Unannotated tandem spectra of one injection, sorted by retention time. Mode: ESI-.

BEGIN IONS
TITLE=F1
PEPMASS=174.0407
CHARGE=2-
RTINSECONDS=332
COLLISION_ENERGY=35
58.0295 43
59.0134 15
71.0134 12
82.3683 7
84.5674 7
88.0400 100
103.3988 8
112.0399 9
114.0191 11
115.0033 11
121.2265 7
127.7795 7
130.0504 19
142.9310 7
156.0295 11
159.6698 7
174.0403 13
187.9688 7
END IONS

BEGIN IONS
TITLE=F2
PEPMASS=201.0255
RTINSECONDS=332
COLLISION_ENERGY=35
59.0135 100
60.0256 6
67.9783 7
146.8790 6
161.1517 7
164.8356 9
END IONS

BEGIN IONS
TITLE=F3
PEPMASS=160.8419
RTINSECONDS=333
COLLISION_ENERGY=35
54.9474 23
59.0134 60
101.0238 27
129.8358 26
157.9066 28
160.8417 100
END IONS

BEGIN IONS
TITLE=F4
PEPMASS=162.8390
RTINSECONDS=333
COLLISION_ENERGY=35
61.9878 66
102.8857 44
127.1108 42
129.0316 46
149.9818 48
149.9886 60
150.0022 44
150.0162 50
160.9674 40
162.8386 100
END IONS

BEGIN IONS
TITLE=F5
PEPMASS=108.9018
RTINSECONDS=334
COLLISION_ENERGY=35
64.4835 98
68.9788 100
70.3718 90
END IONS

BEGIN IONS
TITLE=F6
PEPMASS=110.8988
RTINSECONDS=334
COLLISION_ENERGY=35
79.9162 83
87.3001 100
103.0579 90
108.3060 90
END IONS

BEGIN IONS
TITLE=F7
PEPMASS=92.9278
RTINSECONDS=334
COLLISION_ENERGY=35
58.0028 44
59.0134 99
64.0063 72
65.0141 100
70.8804 48
77.9394 49
END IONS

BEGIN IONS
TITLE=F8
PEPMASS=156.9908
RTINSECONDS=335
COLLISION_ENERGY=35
59.0135 100
END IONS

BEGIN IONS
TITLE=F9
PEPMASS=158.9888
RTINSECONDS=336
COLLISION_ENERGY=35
59.0135 100
60.0167 3
61.0177 5
END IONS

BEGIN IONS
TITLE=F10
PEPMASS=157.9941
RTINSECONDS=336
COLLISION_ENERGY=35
59.0135 100
60.0168 29
END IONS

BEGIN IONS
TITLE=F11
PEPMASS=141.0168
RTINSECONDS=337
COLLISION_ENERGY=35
59.0135 100
END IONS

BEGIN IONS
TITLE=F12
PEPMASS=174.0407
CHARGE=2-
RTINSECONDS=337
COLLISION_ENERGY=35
58.0293 37
59.0134 26
62.8218 20
68.8324 16
84.6142 16
86.0608 21
88.0400 100
90.0516 18
106.5163 19
112.0397 33
125.7787 16
128.0345 42
130.0503 48
151.3022 17
174.0400 39
185.3835 16
246.3464 23
336.5997 19
END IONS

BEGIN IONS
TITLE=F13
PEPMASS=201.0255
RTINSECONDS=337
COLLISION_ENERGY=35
59.0135 100
106.1453 6
164.8358 9
166.1637 6
195.2176 7
END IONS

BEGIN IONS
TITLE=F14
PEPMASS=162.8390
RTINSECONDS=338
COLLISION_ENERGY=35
55.6254 42
61.9879 79
72.3946 45
80.6387 44
84.1037 46
162.8389 100
END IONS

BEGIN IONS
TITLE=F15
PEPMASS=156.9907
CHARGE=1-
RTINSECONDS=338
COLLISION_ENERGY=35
59.0135 100
END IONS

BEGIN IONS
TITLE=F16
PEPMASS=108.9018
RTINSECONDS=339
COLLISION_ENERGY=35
51.0761 95
57.0355 82
73.9163 94
80.9240 90
83.0035 94
92.0941 100
94.8833 85
END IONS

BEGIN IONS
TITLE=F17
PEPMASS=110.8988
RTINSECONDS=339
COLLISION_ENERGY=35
72.9465 84
86.9409 88
94.0501 100
END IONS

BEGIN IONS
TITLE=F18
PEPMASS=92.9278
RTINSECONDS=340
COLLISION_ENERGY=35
59.0134 100
65.0140 85
76.0135 41
76.1060 40
END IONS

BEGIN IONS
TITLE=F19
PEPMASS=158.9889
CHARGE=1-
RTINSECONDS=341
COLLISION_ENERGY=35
59.0135 100
60.0167 3
61.0177 5
END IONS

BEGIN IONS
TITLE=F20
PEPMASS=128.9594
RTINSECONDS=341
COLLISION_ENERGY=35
52.8422 100
65.8305 79
66.1959 85
70.8715 80
72.0106 76
72.9114 82
74.2119 86
93.9533 76
121.5762 83
END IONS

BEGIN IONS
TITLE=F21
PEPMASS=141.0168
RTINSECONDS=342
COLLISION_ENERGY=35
59.0135 100
END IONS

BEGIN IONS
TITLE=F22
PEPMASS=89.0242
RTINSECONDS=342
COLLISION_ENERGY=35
50.9939 23
55.3445 22
56.2947 22
58.7083 22
75.0187 24
89.0239 100
END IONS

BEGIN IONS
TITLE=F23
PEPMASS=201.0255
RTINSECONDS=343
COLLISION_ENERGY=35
59.0135 100
60.2966 6
63.6549 7
65.3421 7
71.8506 6
84.5095 6
85.7040 6
107.0596 7
109.6428 7
112.4039 7
154.6511 6
164.8354 10
END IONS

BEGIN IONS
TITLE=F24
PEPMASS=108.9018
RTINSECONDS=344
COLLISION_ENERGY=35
58.6794 86
65.9671 78
68.9618 100
73.2569 100
END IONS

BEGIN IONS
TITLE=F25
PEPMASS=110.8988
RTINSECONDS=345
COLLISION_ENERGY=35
50.0460 85
51.1239 100
54.3862 79
57.4964 87
72.4782 79
73.3795 94
81.0798 82
END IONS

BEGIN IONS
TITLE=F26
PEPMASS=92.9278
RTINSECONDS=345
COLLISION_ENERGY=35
57.4216 37
59.0134 53
59.1604 34
60.4985 33
62.4168 36
65.0140 100
71.8665 39
END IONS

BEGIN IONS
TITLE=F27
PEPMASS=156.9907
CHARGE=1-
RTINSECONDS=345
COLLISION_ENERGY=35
59.0135 100
END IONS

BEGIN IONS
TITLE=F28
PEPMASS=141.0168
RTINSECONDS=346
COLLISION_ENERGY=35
59.0135 100
END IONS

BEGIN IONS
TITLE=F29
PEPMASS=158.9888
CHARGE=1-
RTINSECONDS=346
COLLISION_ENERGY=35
59.0135 100
60.0167 3
61.0178 5
END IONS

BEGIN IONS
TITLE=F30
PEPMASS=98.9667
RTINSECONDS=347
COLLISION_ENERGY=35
52.0591 21
57.9888 19
60.9927 100
79.9411 18
END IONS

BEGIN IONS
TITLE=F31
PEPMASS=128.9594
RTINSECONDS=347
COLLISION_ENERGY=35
60.4515 90
71.5775 87
85.2026 82
95.2280 90
97.6828 97
107.8499 86
121.1084 100
END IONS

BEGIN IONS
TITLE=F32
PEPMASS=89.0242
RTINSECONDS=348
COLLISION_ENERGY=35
59.0135 29
69.9207 26
83.0931 28
85.9910 23
89.0238 100
END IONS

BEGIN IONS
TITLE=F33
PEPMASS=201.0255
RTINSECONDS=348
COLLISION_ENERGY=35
57.9006 7
59.0135 100
131.9286 7
142.1407 7
164.8357 34
166.8329 13
END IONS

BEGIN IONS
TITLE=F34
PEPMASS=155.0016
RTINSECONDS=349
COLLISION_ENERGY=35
59.0135 100
76.9695 3
END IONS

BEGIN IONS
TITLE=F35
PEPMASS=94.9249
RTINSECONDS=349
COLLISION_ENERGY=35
53.2889 100
55.5625 87
72.9234 93
END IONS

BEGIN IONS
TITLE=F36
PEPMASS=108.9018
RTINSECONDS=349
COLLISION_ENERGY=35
52.7286 81
55.0766 77
63.3999 87
65.1464 82
65.4259 85
66.7407 90
69.3236 77
76.1163 100
83.8212 76
103.5000 75
END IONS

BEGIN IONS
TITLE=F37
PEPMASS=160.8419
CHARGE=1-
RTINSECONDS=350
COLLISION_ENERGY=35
51.0702 39
59.0134 100
60.0167 86
61.0175 41
61.9878 45
76.0713 44
160.8414 91
END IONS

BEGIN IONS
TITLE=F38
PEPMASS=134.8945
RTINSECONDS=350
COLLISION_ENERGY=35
59.0133 26
72.0167 12
92.0248 10
99.9253 41
134.8942 100
END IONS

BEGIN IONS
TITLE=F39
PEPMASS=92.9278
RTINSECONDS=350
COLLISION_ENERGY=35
59.0134 60
62.0504 36
64.0062 54
65.0139 100
74.9660 37
82.9191 35
END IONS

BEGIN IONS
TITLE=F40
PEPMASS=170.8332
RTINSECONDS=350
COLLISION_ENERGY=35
50.1059 56
56.1227 50
65.6177 49
66.1406 51
68.8258 58
69.6690 60
74.8115 44
76.7701 57
90.5588 55
101.2718 60
112.1537 60
116.4060 55
162.6721 57
170.8329 100
END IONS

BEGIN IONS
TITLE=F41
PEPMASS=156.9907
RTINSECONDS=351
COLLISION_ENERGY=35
59.0135 100
END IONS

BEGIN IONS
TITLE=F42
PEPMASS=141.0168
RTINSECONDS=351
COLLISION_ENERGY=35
59.0135 100
END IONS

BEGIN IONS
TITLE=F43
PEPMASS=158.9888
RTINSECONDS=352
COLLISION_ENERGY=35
59.0135 100
60.0167 2
61.0177 6
END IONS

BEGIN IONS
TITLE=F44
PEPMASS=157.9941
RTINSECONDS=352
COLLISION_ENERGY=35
59.0135 100
60.0168 31
END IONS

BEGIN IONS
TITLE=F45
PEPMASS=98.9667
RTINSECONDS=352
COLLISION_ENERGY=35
53.3889 13
59.1773 15
60.9928 100
86.6894 15
90.3111 17
END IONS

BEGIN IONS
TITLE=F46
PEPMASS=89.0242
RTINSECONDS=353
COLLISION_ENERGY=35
69.5325 20
89.0240 100
END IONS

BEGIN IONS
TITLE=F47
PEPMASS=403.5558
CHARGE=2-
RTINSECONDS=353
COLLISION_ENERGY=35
78.9587 100
96.9690 8
134.0468 44
158.9250 13
208.0375 5
211.0006 8
272.9566 7
315.0230 6
339.0780 7
346.0545 5
357.0892 4
381.0884 6
399.0994 4
408.0115 5
461.0546 5
686.1422 4
728.1507 9
729.1522 4
END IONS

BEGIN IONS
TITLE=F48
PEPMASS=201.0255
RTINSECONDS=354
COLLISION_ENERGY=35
53.0510 9
59.0135 100
71.0798 9
72.0293 8
111.9099 10
140.1454 8
END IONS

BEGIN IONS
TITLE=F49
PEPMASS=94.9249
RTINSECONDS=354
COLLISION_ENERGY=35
50.0216 69
55.6192 100
63.0019 91
END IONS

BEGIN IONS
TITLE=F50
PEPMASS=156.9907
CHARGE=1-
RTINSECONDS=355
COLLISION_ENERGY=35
59.0135 100
END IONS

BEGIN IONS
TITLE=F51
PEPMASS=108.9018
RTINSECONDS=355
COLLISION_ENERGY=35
53.8085 85
60.8932 93
62.5393 100
67.2932 90
67.7134 83
69.1744 91
69.6899 88
91.0783 97
END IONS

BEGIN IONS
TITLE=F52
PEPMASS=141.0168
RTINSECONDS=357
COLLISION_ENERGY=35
59.0135 100
END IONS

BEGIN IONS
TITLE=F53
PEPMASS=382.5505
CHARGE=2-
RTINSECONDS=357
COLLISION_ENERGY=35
78.9587 100
96.9692 9
134.0468 45
135.0496 3
158.9248 14
173.5567 3
174.9794 6
184.0012 3
211.0009 6
272.9561 6
315.0224 5
339.0780 12
346.0548 4
357.0883 7
408.0113 5
419.0445 9
617.2278 3
686.1418 13
END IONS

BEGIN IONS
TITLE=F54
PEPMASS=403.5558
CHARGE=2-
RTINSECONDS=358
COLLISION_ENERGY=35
78.9587 100
96.9690 11
134.0468 45
158.9249 12
173.5417 5
174.9798 5
211.0010 7
272.9573 4
336.0278 6
339.0781 6
346.0551 6
357.0883 5
381.0887 4
399.0981 4
461.0574 4
686.1399 5
728.1512 10
729.1533 4
END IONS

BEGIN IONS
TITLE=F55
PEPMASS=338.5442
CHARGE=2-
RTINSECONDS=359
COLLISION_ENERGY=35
78.9587 100
89.0241 33
96.9690 17
100.0397 17
111.0196 75
128.0345 5
142.0502 16
146.0452 18
158.9248 65
176.9350 6
272.9569 18
274.0929 26
282.0383 14
305.0161 6
354.0592 14
384.9844 10
402.9943 25
410.1724 5
END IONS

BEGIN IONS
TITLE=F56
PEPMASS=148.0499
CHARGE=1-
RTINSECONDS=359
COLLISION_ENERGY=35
59.0135 38
87.0667 32
102.0555 100
103.0587 78
104.0597 60
128.9014 32
129.0376 48
130.0220 31
130.0393 53
142.0752 27
END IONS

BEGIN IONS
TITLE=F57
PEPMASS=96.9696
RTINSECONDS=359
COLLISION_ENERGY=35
60.9928 20
78.9585 6
79.9570 100
END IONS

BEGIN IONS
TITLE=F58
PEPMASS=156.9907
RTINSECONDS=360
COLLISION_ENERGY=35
59.0135 100
END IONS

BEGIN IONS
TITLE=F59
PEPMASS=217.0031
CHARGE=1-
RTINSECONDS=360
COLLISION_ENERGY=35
59.0135 100
96.9596 7
174.9921 31
217.0034 11
END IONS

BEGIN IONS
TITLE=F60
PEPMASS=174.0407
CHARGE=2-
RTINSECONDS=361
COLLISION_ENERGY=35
50.0888 70
52.9891 65
71.1514 68
71.8427 56
72.8849 73
79.7394 64
88.0399 100
89.6870 72
108.5763 65
233.9402 69
249.8345 82
276.7904 65
END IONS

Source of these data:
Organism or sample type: Vibrio cholerae
Instrument: Thermo Fusion Orbitrap
Sample: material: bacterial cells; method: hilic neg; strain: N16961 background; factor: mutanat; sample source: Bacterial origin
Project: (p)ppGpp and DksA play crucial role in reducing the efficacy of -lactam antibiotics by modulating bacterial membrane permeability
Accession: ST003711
